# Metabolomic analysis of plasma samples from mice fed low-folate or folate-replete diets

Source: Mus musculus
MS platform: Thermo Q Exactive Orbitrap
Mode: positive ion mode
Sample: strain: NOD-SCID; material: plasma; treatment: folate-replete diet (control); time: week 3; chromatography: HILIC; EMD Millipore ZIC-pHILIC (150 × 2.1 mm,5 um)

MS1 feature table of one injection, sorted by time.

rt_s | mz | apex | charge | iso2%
476 | 965.468 | 1.4e5 | - | -
476 | 107.805 | 1.4e5 | - | -
477 | 873.129 | 8.9e5 | - | -
477 | 794.118 | 6.7e5 | - | -
477 | 972.366 | 5.9e5 | 3 | -
477 | 872.327 | 5.7e5 | - | -
477 | 960.799 | 4.1e5 | - | -
477 | 875.830 | 3.7e5 | - | -
477 | 188.139 | 3.5e5 | - | -
477 | 775.474 | 3.1e5 | - | -
477 | 792.752 | 3.0e5 | - | -
477 | 128.954 | 2.9e5 | - | -
477 | 796.027 | 2.9e5 | - | -
477 | 877.728 | 2.4e5 | - | -
477 | 103.039 | 2.4e5 | - | -
477 | 263.160 | 2.0e5 | - | -
477 | 123.040 | 1.9e5 | - | -
477 | 207.124 | 1.6e5 | - | -
478 | 874.930 | 8.7e5 | 1 | -
478 | 972.589 | 6.1e5 | - | -
478 | 972.478 | 6.0e5 | 3 | -
478 | 445.165 | 4.1e5 | - | -
478 | 958.245 | 3.5e5 | - | -
478 | 102.091 | 3.1e5 | - | -
478 | 362.138 | 2.9e5 | - | -
478 | 199.181 | 1.9e5 | - | -
478 | 86.951 | 1.5e5 | - | -
479 | 970.031 | 9.6e5 | - | -
479 | 873.928 | 9.4e5 | - | -
479 | 162.122 | 8.3e5 | - | -
479 | 144.102 | 3.4e5 | - | -
479 | 215.139 | 2.5e5 | - | -
479 | 162.093 | 2.4e5 | - | -
479 | 715.899 | 2.4e5 | - | -
479 | 948.246 | 2.2e5 | - | -
479 | 845.696 | 2.2e5 | - | -
479 | 212.179 | 1.9e5 | - | -
479 | 965.697 | 1.9e5 | - | -
479 | 244.079 | 1.8e5 | - | -
479 | 150.058 | 1.7e5 | - | -
479 | 87.511 | 1.6e5 | - | -
480 | 794.208 | 8.4e5 | - | -
480 | 834.515 | 3.8e5 | - | -
480 | 967.025 | 3.6e5 | - | -
480 | 162.097 | 3.6e5 | - | -
480 | 845.880 | 3.4e5 | - | -
480 | 793.934 | 3.2e5 | - | -
480 | 971.473 | 3.2e5 | - | -
480 | 853.418 | 3.0e5 | - | -
480 | 794.663 | 2.9e5 | - | -
480 | 87.399 | 2.7e5 | - | -
480 | 966.472 | 2.6e5 | 3 | -
482 | 971.141 | 9.6e5 | 1 | -
482 | 971.251 | 7.4e5 | - | -
482 | 266.111 | 3.1e5 | - | -
482 | 792.844 | 3.0e5 | - | -
482 | 868.926 | 2.1e5 | - | -
482 | 301.083 | 2.1e5 | - | -
482 | 324.845 | 1.8e5 | - | -
482 | 107.830 | 1.8e5 | - | -
482 | 904.589 | 1.6e5 | - | -
483 | 875.728 | 5.9e5 | - | -
483 | 794.026 | 4.2e5 | - | -
483 | 845.789 | 3.0e5 | - | -
483 | 860.723 | 2.9e5 | - | -
484 | 963.690 | 3.1e5 | - | -
484 | 315.082 | 2.4e5 | - | -
484 | 190.119 | 2.2e5 | - | -
484 | 262.128 | 1.4e5 | - | -
485 | 244.129 | 9.0e5 | - | -
485 | 794.299 | 4.2e5 | - | -
485 | 794.391 | 3.8e5 | - | -
485 | 794.573 | 2.3e5 | - | -
485 | 715.746 | 2.1e5 | - | -
485 | 198.124 | 1.8e5 | - | -
485 | 193.095 | 1.6e5 | - | -
486 | 794.481 | 4.4e5 | - | -
486 | 775.723 | 3.3e5 | - | -
486 | 973.252 | 3.2e5 | - | -
488 | 876.027 | 3.0e5 | - | -
489 | 344.134 | 3.6e5 | - | -
489 | 846.063 | 1.9e5 | - | -
489 | 975.358 | 1.8e5 | - | -
489 | 895.292 | 1.7e5 | - | -
489 | 396.916 | 1.5e5 | - | -
490 | 775.391 | 4.8e5 | - | -
490 | 956.246 | 2.0e5 | - | -
490 | 204.056 | 1.8e5 | - | -
490 | 366.115 | 1.8e5 | - | -
490 | 354.161 | 1.2e5 | - | -
490 | 86.096 | 9.6e4 | - | -
491 | 197.090 | 4.4e5 | - | -
491 | 927.127 | 1.8e5 | - | -
491 | 956.021 | 1.4e5 | - | -
491 | 84.081 | 1.1e5 | - | -
491 | 190.050 | 1.0e5 | - | -
492 | 147.984 | 1.0e5 | - | -
494 | 287.184 | 3.1e5 | - | -
494 | 676.173 | 2.0e5 | - | -
494 | 782.725 | 1.6e5 | - | -
495 | 960.469 | 1.8e5 | - | -
495 | 966.582 | 1.7e5 | - | -
495 | 322.847 | 1.2e5 | - | -
496 | 173.092 | 8.9e5 | - | -
496 | 112.076 | 2.9e5 | - | -
496 | 889.731 | 1.9e5 | - | -
496 | 173.154 | 1.9e5 | - | -
496 | 967.137 | 1.6e5 | - | -
496 | 871.423 | 1.5e5 | - | -
497 | 172.067 | 4.3e5 | - | -
497 | 212.081 | 2.2e5 | - | -
497 | 210.017 | 1.5e5 | - | -
497 | 204.009 | 1.3e5 | - | -
497 | 84.396 | 1.3e5 | - | -
497 | 163.133 | 9.4e4 | - | -
498 | 874.831 | 2.6e5 | - | -
498 | 708.227 | 2.4e5 | - | -
498 | 803.232 | 2.4e5 | - | -
498 | 343.161 | 2.4e5 | - | -
498 | 966.805 | 2.0e5 | - | -
498 | 834.816 | 2.0e5 | - | -
498 | 74.024 | 1.8e5 | - | -
498 | 378.139 | 1.6e5 | - | -
498 | 142.134 | 1.4e5 | - | -
498 | 75.026 | 1.2e5 | - | -
499 | 989.255 | 2.0e5 | - | -
499 | 834.517 | 1.9e5 | - | -
499 | 168.138 | 1.8e5 | - | -
499 | 803.466 | 1.5e5 | - | -
499 | 365.143 | 1.4e5 | - | -
499 | 212.078 | 1.3e5 | - | -
499 | 890.431 | 1.3e5 | - | -
499 | 231.124 | 1.1e5 | - | -
501 | 213.000 | 2.4e5 | - | -
501 | 269.111 | 2.2e5 | - | -
501 | 708.470 | 1.6e5 | - | -
502 | 988.478 | 3.3e5 | 3 | -
502 | 303.118 | 2.9e5 | - | -
502 | 520.274 | 2.2e5 | - | -
502 | 252.049 | 1.8e5 | - | -
503 | 890.230 | 2.3e5 | - | -
503 | 106.057 | 1.4e5 | - | -
503 | 930.169 | 1.1e5 | - | -
504 | 106.089 | 4.1e5 | - | -
504 | 317.174 | 3.1e5 | - | -
504 | 168.077 | 2.9e5 | - | -
504 | 927.240 | 2.6e5 | - | -
504 | 106.091 | 2.0e5 | - | -
504 | 973.693 | 1.4e5 | - | -
504 | 169.036 | 1.4e5 | - | -
504 | 368.142 | 1.3e5 | - | -
504 | 193.095 | 1.1e5 | - | -
504 | 708.183 | 1.1e5 | - | -
504 | 140.118 | 1.0e5 | - | -
505 | 334.140 | 4.6e5 | - | -
505 | 184.064 | 3.3e5 | - | -
505 | 87.399 | 2.6e5 | - | -
505 | 276.144 | 2.6e5 | - | -
505 | 106.090 | 2.4e5 | - | -
505 | 106.082 | 1.9e5 | - | -
505 | 423.183 | 1.8e5 | - | -
505 | 191.139 | 1.3e5 | - | -
507 | 988.922 | 6.3e5 | - | -
507 | 271.092 | 5.8e5 | - | -
507 | 139.050 | 4.9e5 | - | -
507 | 247.058 | 4.8e5 | - | -
507 | 890.131 | 4.3e5 | - | -
507 | 360.213 | 3.9e5 | - | -
507 | 348.176 | 3.4e5 | - | -
507 | 889.831 | 2.3e5 | 2 | -
507 | 269.040 | 1.9e5 | - | -
507 | 70.065 | 1.8e5 | - | -
507 | 106.115 | 1.6e5 | - | -
507 | 357.092 | 1.4e5 | - | -
507 | 178.123 | 1.4e5 | - | -
507 | 372.142 | 1.2e5 | - | -
508 | 988.700 | 4.6e5 | - | -
508 | 972.034 | 2.6e5 | - | -
508 | 181.008 | 2.4e5 | - | -
508 | 383.204 | 2.0e5 | - | -
508 | 794.482 | 2.0e5 | - | -
508 | 235.092 | 1.7e5 | - | -
508 | 809.116 | 1.5e5 | - | -
509 | 203.015 | 5.2e5 | - | -
509 | 245.113 | 1.3e5 | - | -
510 | 346.161 | 2.2e5 | - | -
510 | 260.124 | 1.4e5 | - | -
510 | 708.133 | 1.4e5 | - | -
510 | 775.224 | 1.2e5 | - | -
511 | 90.055 | 5.5e5 | - | -
511 | 127.050 | 2.5e5 | - | -
511 | 743.593 | 2.3e5 | - | -
511 | 176.128 | 2.2e5 | - | -
511 | 803.172 | 1.5e5 | - | -
511 | 853.247 | 1.3e5 | - | -
511 | 263.112 | 1.1e5 | - | -
512 | 148.097 | 7.4e5 | - | -
512 | 134.081 | 5.1e5 | - | -
512 | 212.176 | 3.2e5 | - | -
512 | 262.129 | 3.1e5 | - | -
512 | 230.102 | 2.5e5 | - | -
512 | 188.103 | 1.9e5 | - | -
512 | 233.063 | 1.8e5 | - | -
512 | 126.091 | 1.7e5 | - | -
512 | 708.230 | 1.3e5 | - | -
512 | 344.218 | 1.3e5 | - | -
512 | 261.145 | 1.2e5 | - | -
512 | 102.091 | 1.2e5 | - | -
512 | 125.107 | 1.2e5 | - | -
512 | 215.103 | 1.1e5 | - | -
512 | 205.118 | 1.0e5 | - | -
512 | 149.060 | 9.2e4 | - | -
514 | 257.149 | 2.3e5 | - | -
514 | 836.545 | 1.9e5 | - | -
514 | 743.643 | 1.8e5 | - | -
514 | 190.107 | 1.1e5 | - | -
514 | 172.153 | 1.1e5 | - | -
514 | 292.036 | 1.0e5 | - | -
514 | 838.557 | 9.9e4 | - | -
515 | 181.033 | 3.5e5 | - | -
515 | 154.098 | 3.1e5 | - | -
515 | 219.027 | 2.3e5 | - | -
515 | 970.030 | 2.0e5 | - | -
515 | 222.085 | 1.9e5 | - | -
515 | 860.621 | 1.2e5 | - | -
515 | 853.312 | 1.1e5 | - | -
515 | 240.142 | 1.1e5 | - | -
516 | 247.140 | 2.0e5 | - | -
516 | 318.939 | 2.0e5 | - | -
516 | 159.051 | 1.9e5 | - | -
516 | 126.895 | 1.8e5 | - | -
516 | 124.897 | 1.8e5 | - | -
516 | 182.093 | 1.5e5 | - | -
516 | 258.045 | 1.1e5 | - | -
516 | 231.124 | 9.4e4 | - | -
517 | 212.013 | 3.2e5 | - | -
517 | 295.129 | 2.0e5 | - | -
517 | 212.112 | 1.6e5 | - | -
517 | 391.960 | 1.3e5 | - | -
517 | 113.071 | 7.7e4 | - | -
518 | 313.983 | 4.0e5 | - | -
518 | 169.036 | 1.3e5 | - | -
518 | 212.115 | 1.2e5 | - | -
518 | 148.043 | 1.1e5 | - | -
519 | 380.048 | 1.0e6 | 1 | -
519 | 248.113 | 2.8e5 | - | -
519 | 379.051 | 2.7e5 | - | -
519 | 322.106 | 2.5e5 | - | -
519 | 398.058 | 2.1e5 | - | -
519 | 80.948 | 2.0e5 | - | -
519 | 844.311 | 1.2e5 | - | -
519 | 267.034 | 8.8e4 | - | -
521 | 972.033 | 1.3e5 | - | -
521 | 458.025 | 1.2e5 | - | -
521 | 231.013 | 9.7e4 | - | -
522 | 490.120 | 6.2e5 | - | -
522 | 489.124 | 3.0e5 | - | -
523 | 249.023 | 1.6e5 | - | -
523 | 219.098 | 1.0e5 | - | -
523 | 82.945 | 9.2e4 | - | -
524 | 391.053 | 4.1e5 | - | -
524 | 256.115 | 3.3e5 | - | -
524 | 276.074 | 2.0e5 | - | -
524 | 707.074 | 1.7e5 | - | -
525 | 340.047 | 1.0e6 | - | -
525 | 444.056 | 9.3e5 | - | -
525 | 499.057 | 9.3e5 | - | -
525 | 717.059 | 7.5e5 | - | -
525 | 497.060 | 7.3e5 | - | -
525 | 501.054 | 7.3e5 | - | -
525 | 448.050 | 7.2e5 | - | -
525 | 709.071 | 5.4e5 | - | -
525 | 285.047 | 5.1e5 | - | -
525 | 179.041 | 4.8e5 | - | -
525 | 177.043 | 4.7e5 | - | -
525 | 333.098 | 4.3e5 | - | -
525 | 342.044 | 4.2e5 | - | -
525 | 287.044 | 3.4e5 | - | -
525 | 283.050 | 3.1e5 | - | -
525 | 212.109 | 2.7e5 | - | -
525 | 495.060 | 2.4e5 | - | -
525 | 660.062 | 2.2e5 | - | -
525 | 910.264 | 2.1e5 | - | -
525 | 658.065 | 2.0e5 | - | -
525 | 181.037 | 1.9e5 | - | -
525 | 264.108 | 1.9e5 | - | -
525 | 605.063 | 1.8e5 | - | -
525 | 552.060 | 1.8e5 | - | -
525 | 284.060 | 1.4e5 | - | -
526 | 234.097 | 9.2e5 | - | -
526 | 127.039 | 7.5e5 | - | -
526 | 336.053 | 6.4e5 | - | -
526 | 287.129 | 6.1e5 | - | -
526 | 97.028 | 5.8e5 | - | -
526 | 442.059 | 4.1e5 | - | -
526 | 393.050 | 3.9e5 | - | -
526 | 503.051 | 3.8e5 | - | -
526 | 450.047 | 3.0e5 | - | -
526 | 719.057 | 2.9e5 | - | -
526 | 368.135 | 2.7e5 | - | -
526 | 204.087 | 2.6e5 | - | -
526 | 315.088 | 2.6e5 | - | -
526 | 395.047 | 2.2e5 | - | -
526 | 84.396 | 1.7e5 | - | -
528 | 163.060 | 1.0e6 | - | -
528 | 144.066 | 7.2e5 | - | -
528 | 213.094 | 6.0e5 | - | -
528 | 970.921 | 5.3e5 | - | -
528 | 130.050 | 3.6e5 | - | -
528 | 172.097 | 3.2e5 | - | -
528 | 216.087 | 3.0e5 | - | -
528 | 109.028 | 2.5e5 | - | -
528 | 90.066 | 2.0e5 | - | -
528 | 310.113 | 1.9e5 | - | -
528 | 87.511 | 1.9e5 | - | -
528 | 109.101 | 1.9e5 | - | -
528 | 154.086 | 1.2e5 | - | -
529 | 323.000 | 7.9e5 | - | -
529 | 383.116 | 6.5e5 | - | -
529 | 494.079 | 6.4e5 | - | -
529 | 189.123 | 5.3e5 | - | -
529 | 971.140 | 4.5e5 | - | -
529 | 84.285 | 4.1e5 | - | -
529 | 219.027 | 3.9e5 | - | -
529 | 230.114 | 2.8e5 | - | -
529 | 413.083 | 2.3e5 | - | -
529 | 837.614 | 2.0e5 | - | -
530 | 274.090 | 7.5e5 | - | -
530 | 84.044 | 6.0e5 | - | -
530 | 406.079 | 5.9e5 | - | -
530 | 304.100 | 5.5e5 | - | -
530 | 219.134 | 4.9e5 | - | -
530 | 393.106 | 3.9e5 | - | -
530 | 87.399 | 3.6e5 | - | -
530 | 124.073 | 3.1e5 | - | -
530 | 218.150 | 2.8e5 | - | -
530 | 84.508 | 2.5e5 | - | -
530 | 732.552 | 1.8e5 | - | -
530 | 86.951 | 1.6e5 | - | -
531 | 445.163 | 7.5e5 | - | -
531 | 780.549 | 5.3e5 | - | -
531 | 579.151 | 3.6e5 | - | -
531 | 487.182 | 3.3e5 | - | -
531 | 758.216 | 3.1e5 | - | -
531 | 86.096 | 2.7e5 | - | -
531 | 811.666 | 2.6e5 | - | -
531 | 772.583 | 2.4e5 | - | -
531 | 71.072 | 2.0e5 | - | -
532 | 156.069 | 1.0e6 | - | -
532 | 259.025 | 6.7e5 | - | -
532 | 447.162 | 5.7e5 | - | -
532 | 308.114 | 5.4e5 | - | -
533 | 988.809 | 8.0e5 | - | -
533 | 373.067 | 5.8e5 | - | -
533 | 138.066 | 2.6e5 | - | -
533 | 100.056 | 2.0e5 | - | -
535 | 112.087 | 8.3e5 | - | -
535 | 82.052 | 5.4e5 | - | -
535 | 217.998 | 4.8e5 | - | -
536 | 367.164 | 6.4e5 | - | -
536 | 93.045 | 6.4e5 | - | -
536 | 469.197 | 4.4e5 | - | -
536 | 111.055 | 3.3e5 | - | -
537 | 873.528 | 9.6e5 | - | -
537 | 284.106 | 8.4e5 | - | -
537 | 221.018 | 7.5e5 | - | -
537 | 873.729 | 7.5e5 | - | -
537 | 515.213 | 6.1e5 | - | -
537 | 361.087 | 5.3e5 | - | -
537 | 98.984 | 5.0e5 | - | -
537 | 165.081 | 4.9e5 | - | -
537 | 382.079 | 4.1e5 | - | -
537 | 170.096 | 3.9e5 | - | -
537 | 165.144 | 3.1e5 | - | -
537 | 71.073 | 2.8e5 | - | -
538 | 258.000 | 9.6e5 | - | -
538 | 970.365 | 8.9e5 | - | -
538 | 117.076 | 6.1e5 | - | -
538 | 115.050 | 6.0e5 | - | -
538 | 989.143 | 5.9e5 | - | -
538 | 874.930 | 4.5e5 | - | -
538 | 135.096 | 4.4e5 | - | -
538 | 117.082 | 4.0e5 | - | -
539 | 258.221 | 1.0e6 | - | -
539 | 72.055 | 7.5e5 | - | -
539 | 87.079 | 7.3e5 | - | -
539 | 258.004 | 6.3e5 | - | -
539 | 136.048 | 4.8e5 | - | -
539 | 989.034 | 4.5e5 | - | -
539 | 261.117 | 3.7e5 | - | -
539 | 917.668 | 3.2e5 | - | -
540 | 968.362 | 8.4e5 | 3 | -
540 | 970.141 | 8.3e5 | - | -
540 | 969.252 | 4.9e5 | - | -
540 | 781.554 | 4.5e5 | - | -
540 | 167.092 | 4.4e5 | - | -
540 | 156.026 | 4.0e5 | - | -
540 | 111.068 | 3.0e5 | - | -
540 | 88.060 | 2.2e5 | - | -
541 | 327.140 | 8.2e5 | - | -
